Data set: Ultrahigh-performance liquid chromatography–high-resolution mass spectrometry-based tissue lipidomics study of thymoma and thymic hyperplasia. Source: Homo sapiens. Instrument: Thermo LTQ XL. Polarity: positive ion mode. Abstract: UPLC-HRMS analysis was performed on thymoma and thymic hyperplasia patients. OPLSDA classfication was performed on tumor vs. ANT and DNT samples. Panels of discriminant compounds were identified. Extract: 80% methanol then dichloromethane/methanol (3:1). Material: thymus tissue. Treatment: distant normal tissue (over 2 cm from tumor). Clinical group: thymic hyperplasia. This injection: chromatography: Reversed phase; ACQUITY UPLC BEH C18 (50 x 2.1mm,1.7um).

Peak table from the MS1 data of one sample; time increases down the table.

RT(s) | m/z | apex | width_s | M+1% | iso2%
1054 | 909.854 | 1.2e4 | 6 | - | -
1054 | 860.805 | 9.5e3 | 7 | 75 | -
1054 | 881.814 | 8.5e3 | 5 | - | -
1054 | 961.898 | 7.0e3 | 10 | 35 | -
1054 | 906.813 | 6.2e3 | 8 | - | -
1054 | 899.744 | 5.3e3 | 7 | - | -
1055 | 886.820 | 5.1e3 | 7 | - | -
1056 | 812.782 | 6.5e3 | 9 | - | -
1056 | 502.290 | 6.4e3 | 7 | - | -
1056 | 752.556 | 3.1e3 | 6 | - | -
1057 | 786.768 | 5.5e4 | 7 | 49 | 13
1057 | 813.785 | 5.7e3 | 9 | - | -
1058 | 145.169 | 4.8e4 | 15 | - | -
1059 | 862.820 | 7.9e3 | 10 | 53 | -
1059 | 836.803 | 5.8e3 | 9 | - | -
1059 | 888.834 | 5.2e3 | 18 | 55 | -
1059 | 890.851 | 4.7e3 | 12 | - | -
1059 | 972.893 | 3.3e3 | 24 | - | -
1060 | 920.861 | 3.0e4 | 8 | 56 | 15
1060 | 893.833 | 2.1e4 | 8 | 87 | -
1060 | 946.876 | 1.5e4 | 10 | 72 | -
1060 | 478.291 | 3.3e3 | 8 | - | -
1061 | 864.835 | 4.7e3 | 6 | 66 | -
1062 | 100.986 | 2.9e4 | 6 | - | -
1062 | 101.098 | 1.6e4 | 5 | - | -
1062 | 885.785 | 1.2e4 | 6 | 52 | 20
1062 | 880.861 | 6.1e3 | 6 | 71 | -
1062 | 937.897 | 4.0e3 | 8 | - | -
1062 | 837.806 | 3.0e3 | 7 | - | -
1063 | 901.757 | 4.0e3 | 6 | 55 | -
1063 | 880.791 | 3.6e3 | 10 | - | -
1063 | 429.193 | 2.9e3 | 6 | - | -
1064 | 806.792 | 3.2e3 | 7 | 66 | -
1066 | 986.907 | 1.1e4 | 8 | 68 | -
1067 | 960.893 | 6.1e4 | 7 | 63 | 19
1067 | 103.653 | 5.0e3 | 5 | - | -
1068 | 100.762 | 2.5e4 | 6 | - | -
1068 | 103.877 | 1.9e4 | 5 | - | -
1068 | 100.874 | 1.3e4 | 5 | - | -
1068 | 911.800 | 9.3e3 | 6 | 52 | -
1068 | 103.988 | 7.9e3 | 4 | - | -
1068 | 937.815 | 3.4e3 | 8 | - | -
1069 | 794.976 | 3.6e3 | 7 | - | -
1069 | 429.188 | 3.3e3 | 8 | - | -
1072 | 814.798 | 3.8e3 | 7 | - | -
1073 | 116.143 | 6.6e4 | 4 | - | -
1073 | 815.802 | 4.3e3 | 7 | - | -
